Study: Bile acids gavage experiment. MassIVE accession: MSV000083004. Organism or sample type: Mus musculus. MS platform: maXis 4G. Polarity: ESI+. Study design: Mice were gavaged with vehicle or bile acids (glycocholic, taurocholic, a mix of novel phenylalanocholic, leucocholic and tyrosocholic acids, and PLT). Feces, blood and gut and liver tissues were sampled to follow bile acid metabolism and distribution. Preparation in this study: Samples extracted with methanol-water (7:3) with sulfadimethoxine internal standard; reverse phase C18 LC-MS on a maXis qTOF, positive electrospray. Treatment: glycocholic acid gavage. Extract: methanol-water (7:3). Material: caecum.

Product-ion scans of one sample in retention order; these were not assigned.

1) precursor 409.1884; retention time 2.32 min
188.0719 100
146.0615 71
144.0820 26
147.0670 19
110.0763 15
189.0765 15
159.0932 14
130.0909 10
118.0698 10
156.0800 10
120.0826 10
175.1217 9
166.0850 9
86.1037 9

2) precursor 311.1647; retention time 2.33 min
180.0897 100
110.0741 20
213.1231 19
129.1055 19
181.0900 18
187.1069 17
84.0864 12
136.0792 12
175.1217 11
147.1151 10
215.1382 10
158.0912 10
130.0889 9
116.0753 9

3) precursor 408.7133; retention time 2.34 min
188.0730 100
375.2030 31
185.1296 31
212.0885 27
175.1208 25
205.1003 24
147.1155 23
84.0519 22
157.1342 22
229.1181 21
86.1014 19
120.0861 19
311.1373 19
102.0631 18

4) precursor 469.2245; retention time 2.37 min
189.0873 100
217.0840 42
290.0978 27
154.0524 26
272.0910 24
171.0825 20
234.1424 17
199.0721 14
389.1618 13
356.1839 13
218.0851 13
129.1039 12
126.0571 11
215.1358 11

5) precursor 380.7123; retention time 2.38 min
145.0993 100
260.1960 70
173.0939 69
329.1441 67
201.0868 55
147.1154 55
258.1081 51
155.0841 49
101.0756 42
371.2294 38
100.0800 32
240.0981 29
252.0722 28
214.1545 28

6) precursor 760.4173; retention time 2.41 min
760.4214 100
373.1780 12
129.1061 11
258.1088 10
226.1192 10
371.2390 10
145.1004 8
388.2483 8
501.2218 8
187.1056 7
390.1995 7
201.0859 6
345.1705 6
743.3829 6

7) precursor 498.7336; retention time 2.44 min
235.1438 100
136.0789 85
263.1383 17
215.1399 12
373.1299 12
110.0738 11
236.1459 9
187.1095 9
217.0801 9
137.0801 8
201.1246 8
277.1110 8
152.0717 8
129.1012 8

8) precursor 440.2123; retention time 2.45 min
217.1184 100
143.1198 70
110.0755 63
356.1433 51
227.1028 34
199.1085 31
267.1080 29
171.1142 27
424.1439 24
378.1405 21
396.1484 21
221.1029 18
355.1599 17
235.1190 17

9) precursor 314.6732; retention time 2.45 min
175.1203 100
136.0797 77
110.0749 77
229.1538 70
143.1185 67
157.1006 63
116.0745 58
171.1159 50
129.1058 47
158.0939 46
244.1664 45
130.0903 39
147.1137 39
84.0865 36

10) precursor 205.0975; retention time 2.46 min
118.0688 100
117.0632 97
115.0575 81
143.0729 74
142.0674 58
91.0600 50
130.0687 37
132.0839 30
144.0838 27
116.0616 22
146.0615 21
119.0722 20
103.0573 16
89.0429 14

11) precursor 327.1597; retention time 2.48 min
136.0785 100
258.1428 29
120.0837 27
130.0894 22
187.1100 20
129.1037 20
110.0762 19
119.0529 18
175.1216 17
156.0776 14
91.0588 14
102.0591 13
147.1142 13
217.1172 12

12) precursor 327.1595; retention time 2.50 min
217.1195 100
136.0770 79
129.1046 68
175.1208 58
120.0843 53
110.0744 51
130.0890 31
84.0872 27
147.1145 21
197.1251 19
147.0488 18
88.0452 18
91.0574 18
116.0743 17

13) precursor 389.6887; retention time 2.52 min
230.1386 100
215.1398 45
110.0759 42
355.1846 40
244.1651 37
307.1631 35
147.1143 18
373.1959 15
129.1062 14
267.1090 14
130.0879 14
212.1285 13
331.1963 13
185.0935 13

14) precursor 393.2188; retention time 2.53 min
230.1388 100
216.1251 24
212.1269 21
110.0743 16
309.1808 15
231.1421 15
130.0897 14
116.0732 13
307.1642 12
198.1142 10
164.1100 10
129.1077 9
182.1181 9
175.1124 9

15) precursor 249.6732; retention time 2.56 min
175.1198 100
86.1020 35
158.0950 22
176.1227 17
116.0731 15
185.1039 11
130.1010 10
110.0740 9
195.1130 8
140.0821 8
112.0914 7
115.0893 6
199.1799 5
230.1471 3

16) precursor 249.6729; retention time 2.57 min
175.1202 100
86.1022 39
116.0748 25
158.0946 24
130.1001 17
140.0837 12
176.1227 9
185.1039 8
112.0909 7
195.1131 7
115.0910 6
110.0760 6
98.0650 3
212.1402 3

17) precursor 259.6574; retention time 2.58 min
120.0836 100
175.1212 87
110.0758 30
159.0950 29
158.0981 25
144.0837 22
136.0777 19
103.0602 16
86.1003 15
170.0623 14
121.0862 13
176.1235 13
142.0640 12
183.1130 12

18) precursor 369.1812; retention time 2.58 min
159.1148 100
136.0787 90
110.0744 58
120.0856 41
129.1034 36
175.1198 33
187.1083 28
156.0784 27
130.0902 26
84.0863 20
86.1007 20
229.0959 19
244.1613 18
166.0623 17

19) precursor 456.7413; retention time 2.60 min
237.1337 100
110.0750 47
166.0618 47
147.1157 42
220.1086 41
209.1398 34
130.0888 31
251.1497 28
347.1891 26
129.1058 26
407.2062 24
350.2153 21
223.1531 21
276.1544 20

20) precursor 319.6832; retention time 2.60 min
110.0753 100
156.0790 94
147.1159 73
86.1017 64
175.1198 58
129.1054 54
120.0834 52
130.0895 47
213.0988 41
84.0849 41
272.1684 39
167.0944 36
200.1463 31
143.1196 30

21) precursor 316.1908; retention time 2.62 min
175.1204 100
203.1028 48
86.1022 37
158.0942 35
116.0729 22
231.0976 20
287.1320 19
269.1240 18
215.1382 17
129.1058 16
227.1036 15
154.0635 15
199.1826 14
197.1305 14

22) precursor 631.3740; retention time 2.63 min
631.3749 100
175.1207 57
287.1307 18
231.1005 17
203.1050 14
229.1179 13
244.1339 13
217.0814 13
388.1818 11
260.1627 10
228.1411 10
159.0773 9
147.1142 9
260.1137 9

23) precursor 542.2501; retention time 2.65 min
223.1069 100
251.1032 45
147.1142 40
217.1209 25
129.1083 23
136.0794 21
244.1312 21
248.1599 19
147.0807 16
199.1078 15
213.0855 14
84.0860 13
203.1051 13
316.1487 13

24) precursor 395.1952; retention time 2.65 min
120.0858 100
129.1044 58
110.0758 45
187.1096 43
147.1165 43
175.1206 34
187.1453 33
309.1781 33
136.0791 30
186.1272 23
249.1244 23
84.0869 21
116.0736 21
284.1270 20

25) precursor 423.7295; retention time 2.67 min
120.0846 100
191.1189 48
129.1062 39
255.1443 35
147.1154 24
343.2040 24
175.1219 23
136.0786 22
130.0905 16
121.0892 14
102.0604 13
230.1473 13
272.1701 12
84.0845 12

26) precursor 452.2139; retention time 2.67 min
136.0778 100
147.1151 62
129.1060 57
120.0845 57
175.1199 48
197.1281 43
110.0745 43
215.1392 39
86.1021 36
147.0793 35
126.0961 33
159.0787 33
230.1393 29
201.0884 29

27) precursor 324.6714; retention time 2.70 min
120.0845 100
166.0876 90
130.0893 81
129.1057 67
147.1148 63
110.0768 62
175.1223 39
159.0775 34
141.0711 33
136.0763 32
86.1023 31
167.0881 30
102.0596 29
229.1575 28

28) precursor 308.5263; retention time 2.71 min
175.1203 100
272.1736 54
86.1009 47
110.0745 31
129.1034 29
147.1127 29
141.1066 27
286.1900 26
136.0800 25
176.1215 23
255.1469 23
130.0948 22
140.0844 21
158.0914 20

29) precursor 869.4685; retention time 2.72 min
869.4730 100
245.1845 9
626.3228 7
187.1148 6
325.1949 6
627.3195 5
867.4207 5
326.1873 5
229.1108 5
481.2772 5
258.1040 4
551.3116 4
867.3502 4
359.2140 4

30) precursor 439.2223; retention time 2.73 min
215.1391 100
110.0758 68
143.1209 66
136.0790 55
356.1430 37
267.1094 35
396.1484 31
199.1091 27
227.1033 27
171.1147 23
221.1026 23
424.1424 22
156.0783 17
378.1388 16

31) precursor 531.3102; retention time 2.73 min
218.1142 100
147.0785 75
201.1239 68
183.1142 63
296.1948 63
173.1295 45
201.0881 40
187.1441 37
130.0523 24
215.1401 21
297.1985 18
86.1014 17
183.1479 15
185.1277 12

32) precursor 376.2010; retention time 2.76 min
120.0838 100
147.1137 47
244.1636 40
129.1054 35
207.1126 34
110.0744 29
130.0907 28
175.1204 24
248.1592 23
197.1275 23
201.1214 22
143.0838 21
199.1080 21
349.2059 19

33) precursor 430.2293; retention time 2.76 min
229.1542 100
215.1394 67
141.0680 62
201.1243 61
229.1209 52
243.1355 51
147.1159 45
246.1812 44
86.1011 42
244.1641 40
129.1049 40
175.1198 39
217.1180 36
173.1295 35

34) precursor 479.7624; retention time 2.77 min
229.1559 100
252.1103 51
201.0873 37
136.0797 32
201.1229 31
408.2103 31
217.0835 29
187.1108 27
110.0747 25
253.1232 25
147.1149 25
215.1391 24
183.1517 23
391.1821 22

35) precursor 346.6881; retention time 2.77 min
303.1445 100
136.0779 46
320.1706 21
261.1219 17
304.1473 15
155.0842 14
185.1049 13
228.1341 9
118.0880 8
244.0977 8
110.0737 7
201.1252 7
258.1436 7
172.1089 7

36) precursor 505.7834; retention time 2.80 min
427.7397 100
428.2401 47
505.7847 42
456.2497 39
283.1384 34
169.0981 33
155.0835 29
340.1595 26
141.1048 25
275.1711 25
147.1150 25
226.1175 25
157.0988 23
258.1437 22

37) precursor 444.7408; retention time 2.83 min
230.0773 100
248.1603 90
187.1093 86
147.1154 64
185.0573 59
129.1058 55
298.1404 55
418.2660 43
143.0469 36
130.0900 33
299.1688 33
110.0754 32
201.1234 31
162.0573 31

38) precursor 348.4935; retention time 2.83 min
110.0759 100
136.0788 70
159.0952 66
129.1059 62
147.1150 58
215.1360 37
247.1295 34
175.1195 34
102.0601 32
267.1067 31
120.0821 31
156.0788 28
235.1104 25
160.0794 24

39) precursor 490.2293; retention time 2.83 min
120.0845 100
276.1339 29
343.2062 27
255.1461 24
177.1031 17
458.2334 16
272.1713 11
191.1195 11
175.1209 10
231.0977 9
219.1119 9
121.0885 8
205.0968 8
203.1038 6

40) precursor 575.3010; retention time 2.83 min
185.1658 100
244.1652 54
213.1605 50
208.0607 33
217.0867 30
573.3410 26
201.0874 26
189.0852 23
234.1464 21
187.1056 20
147.0778 20
235.1069 17
147.1158 16
572.2983 15

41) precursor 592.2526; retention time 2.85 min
276.1336 100
120.0844 98
488.7285 91
489.2283 47
347.1715 39
424.6995 33
458.2341 27
319.1753 24
343.2082 21
219.1133 19
573.2595 17
272.1726 17
277.1358 16
425.2007 15

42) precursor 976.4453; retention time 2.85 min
976.4488 100
343.2122 3
187.1055 3
255.1445 3
973.5263 3
531.2206 2
458.2321 2
325.1967 2
215.1418 2
974.4456 2
208.0732 2
356.1930 2
972.5341 2
230.1552 1

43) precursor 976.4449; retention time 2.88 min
976.4467 100
229.1581 11
919.4321 10
231.0971 9
262.1342 8
458.2285 8
247.1304 7
138.0592 7
401.1673 7
302.1626 7
972.4081 7
203.1022 7
244.1416 7
717.3505 7

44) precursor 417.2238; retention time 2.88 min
288.2010 100
203.1039 94
175.1200 43
231.0966 42
186.0880 42
183.1144 29
185.0939 27
140.0729 25
201.1246 23
162.0573 22
289.2054 19
129.1049 16
136.0780 16
110.0751 16

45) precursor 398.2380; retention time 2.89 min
199.1813 100
86.1023 60
175.1203 60
384.1870 35
141.1050 33
227.1750 30
169.0982 21
341.1805 16
227.1042 16
110.0754 11
200.1832 11
269.1245 9
199.1077 9
244.1288 9

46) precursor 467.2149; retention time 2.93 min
129.1052 100
229.1527 66
110.0750 45
120.0836 40
84.0861 32
166.0874 29
217.0808 26
156.0808 24
201.1237 24
244.1299 23
244.1678 23
187.0724 23
147.1151 22
173.0934 22

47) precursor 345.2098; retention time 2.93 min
110.0748 100
141.1067 47
201.1276 39
142.0882 37
187.1077 36
130.0895 33
86.1021 32
120.0869 32
155.1193 24
147.1141 22
136.0790 20
158.0906 20
110.0267 20
183.1145 19

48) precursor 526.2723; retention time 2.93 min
173.1299 100
201.1230 36
487.2857 20
174.1325 12
223.1084 10
270.1438 7
319.1978 6
251.1015 6
365.1428 5
136.0783 5
288.1574 5
129.1062 5
212.1067 5
202.1239 4

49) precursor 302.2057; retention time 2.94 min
86.1019 100
157.1362 28
110.0753 26
136.0800 12
120.0840 11
116.0765 11
129.1039 10
84.0859 10
84.0494 9
130.0662 8
195.0936 8
156.0879 7
173.1254 7
132.0788 7

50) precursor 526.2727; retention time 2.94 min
173.1298 100
201.1247 20
487.2837 17
223.1095 12
86.1011 8
174.1331 8
319.1960 7
270.1436 7
136.0782 6
288.1560 5
251.1026 5
488.2889 5
215.1393 4
229.1533 4

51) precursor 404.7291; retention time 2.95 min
173.1309 100
230.1392 77
159.0947 66
186.0889 62
323.1971 51
245.0923 45
129.1064 44
175.1215 43
196.1351 40
201.1249 39
303.1755 35
215.1122 32
86.1021 32
212.1286 30

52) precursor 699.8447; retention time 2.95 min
229.1545 100
699.8448 43
129.1056 13
230.1579 12
357.2485 7
189.0820 4
187.1060 4
698.3032 3
244.1326 3
640.2731 3
697.3450 3
458.1865 3
696.3461 2
486.2511 2

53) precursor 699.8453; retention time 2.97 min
229.1547 100
699.8480 58
129.1055 16
230.1578 7
357.2421 4
690.8401 4
215.1406 3
698.3110 3
640.2853 3
189.0877 3
187.1094 3
697.3357 2
230.1080 2

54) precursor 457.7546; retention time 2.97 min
215.1387 100
243.1341 36
201.1233 28
136.0795 27
272.1606 26
175.1204 22
86.1012 19
230.0774 18
129.1058 17
207.1099 16
110.0750 15
246.1813 15
197.1311 15
120.0828 14

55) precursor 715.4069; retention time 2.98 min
715.4097 100
357.1754 15
175.1196 12
600.3831 7
201.1256 7
229.1214 7
230.1127 5
358.1854 5
242.1484 4
229.1527 3
101.0756 3
342.2119 3
200.1368 3
470.2611 3

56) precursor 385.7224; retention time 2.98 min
129.1057 100
227.1055 97
143.1204 90
147.1153 71
175.1221 69
199.1062 63
110.0758 62
86.1020 61
171.1145 56
215.1396 48
201.1248 47
136.0787 45
318.1760 44
204.1360 44

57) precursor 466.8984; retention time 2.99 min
229.1544 100
129.1048 24
161.0954 22
189.0868 18
110.0757 11
230.1569 9
217.0817 8
183.1492 8
171.0787 7
116.0740 7
269.1136 7
212.1034 7
173.1308 6
136.0785 6

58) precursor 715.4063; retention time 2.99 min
715.4084 100
230.1147 17
357.1771 17
229.1194 15
201.1214 12
175.1207 11
270.1426 9
147.1144 9
600.3833 8
215.1428 7
242.1477 6
342.2163 6
136.0805 6
228.1367 5

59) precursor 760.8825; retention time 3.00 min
413.1637 100
431.1767 70
759.3447 33
360.1401 31
342.1282 31
240.1342 21
414.1649 18
612.3400 15
432.1861 15
229.1576 14
758.3406 14
758.3961 13
671.2990 13
215.1358 13

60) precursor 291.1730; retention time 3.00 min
110.0753 100
223.1553 65
178.1353 58
251.1499 46
86.1007 19
120.0837 17
84.0856 16
224.1590 11
158.0930 9
206.1302 9
175.1240 8
132.0839 8
205.1435 8
233.1435 8

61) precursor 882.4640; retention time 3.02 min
882.4694 100
444.2455 37
439.2301 13
736.3972 12
422.2011 10
445.2482 9
558.2889 5
737.4022 5
726.3698 5
394.2088 5
588.2799 4
623.3087 3
283.1341 3
260.1593 3

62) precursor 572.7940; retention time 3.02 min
201.1230 100
215.1387 87
173.1304 82
187.1443 65
296.1964 62
214.1198 37
415.2560 36
228.1349 30
358.1624 30
244.1717 29
229.1556 29
229.1179 28
187.1074 27
244.1306 26

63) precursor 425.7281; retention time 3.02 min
215.1396 100
143.1209 59
136.0789 57
244.1660 50
175.1194 42
197.1295 40
182.0821 38
147.1163 27
309.1428 24
303.1433 23
216.1429 23
86.1020 22
243.1351 21
165.0553 21

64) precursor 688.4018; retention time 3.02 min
244.1658 100
296.1969 73
688.4067 69
201.1244 25
314.2054 24
375.2032 21
215.1390 16
245.1662 14
183.1135 13
147.1152 13
226.1567 12
173.1314 10
110.0780 9
136.0775 8

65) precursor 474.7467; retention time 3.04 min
243.1315 100
215.1376 81
216.0966 80
175.1192 66
188.1011 55
244.0916 44
185.0919 41
86.1031 40
299.1342 36
110.0748 36
187.1458 36
136.0787 33
203.1036 33
120.0850 32

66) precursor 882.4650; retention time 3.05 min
882.4707 100
444.2434 55
558.2832 18
736.4039 15
445.2437 13
229.1559 12
439.2208 11
588.2800 9
422.1935 9
446.2525 9
486.2841 7
201.1259 7
880.4157 7
215.1405 7

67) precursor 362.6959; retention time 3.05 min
120.0845 100
263.1365 34
187.1461 32
248.1593 29
129.1060 25
147.1144 23
176.1084 20
130.0891 19
86.1004 15
136.0781 11
229.1196 11
201.1233 10
171.1143 9
103.0587 9

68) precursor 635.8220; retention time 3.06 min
260.1964 100
585.3608 83
635.8253 77
375.2214 72
147.1148 71
186.0870 58
586.3623 35
243.1080 30
357.1523 23
582.2256 22
376.2224 21
627.3167 21
402.1601 20
626.8120 20

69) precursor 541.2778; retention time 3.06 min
187.1453 100
215.1399 20
188.1513 9
275.1694 8
147.1142 7
260.1960 6
480.1670 6
136.0779 6
326.1729 5
230.1124 5
159.0912 4
286.1123 4
217.1379 4
269.0836 4

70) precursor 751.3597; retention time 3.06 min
187.1088 100
365.1422 44
301.1508 40
565.2606 33
288.1551 33
201.1229 30
270.1445 25
251.1027 21
284.1237 20
433.2070 19
136.0769 19
223.1077 18
173.1286 16
751.3583 15

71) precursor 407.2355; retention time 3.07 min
230.1383 100
129.1040 53
323.1938 51
212.1296 50
86.1035 49
110.0748 45
136.0783 43
164.1100 36
120.0848 36
196.1328 28
130.0909 26
231.1429 25
201.1234 25
141.1052 23

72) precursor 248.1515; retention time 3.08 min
225.0910 100
155.1207 44
112.1160 23
226.0933 16
210.0680 10
113.0749 9
131.0514 9
182.0733 8
107.0525 7
84.0861 7
207.0829 6
211.0720 6
119.0525 6
197.0963 6

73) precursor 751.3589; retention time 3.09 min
187.1095 100
365.1462 52
201.1250 51
288.1563 35
301.1500 35
495.2920 32
136.0775 31
173.1291 30
251.1039 29
270.1460 28
751.3687 25
223.1080 22
434.1682 21
520.2380 20

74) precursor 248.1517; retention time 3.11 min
225.0914 100
155.1205 51
112.1159 22
210.0676 21
226.0933 18
131.0529 11
113.0750 11
182.0725 10
107.0539 10
84.0865 9
119.0541 7
179.0881 7
91.0594 7
197.0954 7

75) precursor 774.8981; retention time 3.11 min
413.1654 100
431.1751 62
342.1308 34
360.1401 26
414.1689 23
432.1781 17
670.3036 15
495.3000 13
772.4092 13
240.1369 12
640.3621 10
772.4567 10
773.3895 10
343.1282 8

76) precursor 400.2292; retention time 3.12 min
143.1211 100
171.1148 98
244.1658 75
201.1255 57
322.1794 57
183.1498 56
147.1139 52
352.1882 49
136.0786 43
86.1021 39
215.1388 38
129.1067 38
199.1818 36
233.1470 36

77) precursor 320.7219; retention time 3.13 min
244.1653 100
143.1201 53
147.1151 51
162.0565 41
130.0895 27
129.1052 21
226.1543 15
86.1011 15
245.1680 14
185.1646 13
84.0862 13
120.0834 13
199.1828 11
171.1132 7

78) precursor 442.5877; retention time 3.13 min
229.1545 100
129.1057 34
185.0566 29
230.0768 29
230.1525 28
186.1246 24
357.1792 23
175.1199 20
86.1024 14
215.1390 13
169.0981 13
298.1379 13
143.1211 12
280.1291 11

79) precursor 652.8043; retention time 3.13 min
495.2948 100
129.1059 30
652.8129 27
226.1187 14
244.1292 14
496.3020 9
147.1134 7
355.1596 7
258.1407 7
314.1700 7
389.2339 6
493.2817 5
201.1240 5
430.1427 5

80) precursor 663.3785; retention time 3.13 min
663.3809 100
230.0774 51
343.1598 29
456.2883 18
660.3826 14
528.2444 12
661.3702 10
185.1280 7
584.3807 6
175.1159 6
471.2141 6
215.1389 6
654.8779 5
360.1865 5

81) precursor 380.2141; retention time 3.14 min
129.1051 100
229.1544 93
192.0674 68
175.0734 61
146.0625 61
378.1463 40
244.0910 35
130.0526 29
243.0903 27
173.1281 26
86.1018 21
223.1080 19
357.2499 19
157.0641 18

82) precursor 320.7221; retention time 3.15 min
162.0567 100
244.1643 83
147.1151 49
143.1197 44
129.1055 21
130.0889 18
226.1536 15
185.1664 14
86.1019 12
199.1819 11
245.1697 10
84.0874 7
213.1589 6
120.0832 5

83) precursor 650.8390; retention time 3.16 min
185.1297 100
157.1359 91
147.1144 34
246.1807 29
314.1710 22
129.1057 21
375.2211 19
442.2276 19
650.8424 19
240.0970 18
258.1039 17
488.3078 16
311.1352 14
243.1336 14

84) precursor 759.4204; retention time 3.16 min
759.4235 100
129.1052 84
290.0983 62
272.0881 61
385.1680 48
403.1813 42
215.1393 35
229.1557 27
242.1856 25
531.2738 20
357.2471 19
528.2323 15
229.1173 14
86.1034 12

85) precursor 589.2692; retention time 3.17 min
157.1354 100
185.1293 88
589.2698 17
284.1960 13
186.1328 11
86.1019 10
158.1382 10
185.1664 8
497.2097 6
239.1733 5
213.1607 4
553.7492 4
229.1538 3
387.2205 3

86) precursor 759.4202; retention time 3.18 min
129.1058 100
759.4244 99
272.0865 74
403.1819 70
290.0968 69
385.1691 61
229.1536 27
375.1819 25
215.1420 23
242.1846 23
357.2470 21
531.2750 19
273.0900 17
357.1789 17

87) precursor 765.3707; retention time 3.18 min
765.3701 100
763.4055 23
763.3341 21
762.3745 18
762.4297 18
244.1252 14
762.3441 12
749.3514 12
337.1935 11
761.3598 10
230.1082 10
538.2524 10
365.1874 9
229.1550 9

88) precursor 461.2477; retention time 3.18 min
157.1357 100
201.1236 48
229.1555 46
215.1399 42
230.0776 34
130.0912 32
185.1308 30
219.1377 30
229.1186 30
344.1167 28
185.1658 28
187.1454 26
86.1019 25
233.1496 24

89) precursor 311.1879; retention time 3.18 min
235.1180 100
110.0752 86
209.1036 49
162.1045 41
207.1237 36
157.1366 32
86.1022 32
166.0606 32
181.1097 26
136.0799 13
236.1183 12
138.0707 11
227.1167 9
210.1060 9

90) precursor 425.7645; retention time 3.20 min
110.0755 100
223.1552 55
251.1509 28
175.1205 24
178.1355 24
242.1505 21
224.1578 9
359.2389 8
136.0788 8
185.1296 8
271.1775 8
361.1999 8
111.0786 8
86.1022 7

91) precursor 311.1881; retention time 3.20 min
235.1189 100
110.0759 75
166.0641 37
181.1096 24
157.1360 23
86.1018 22
207.1265 21
120.0857 19
147.1143 18
129.1048 15
209.1040 14
236.1223 14
203.1420 14
208.1308 13
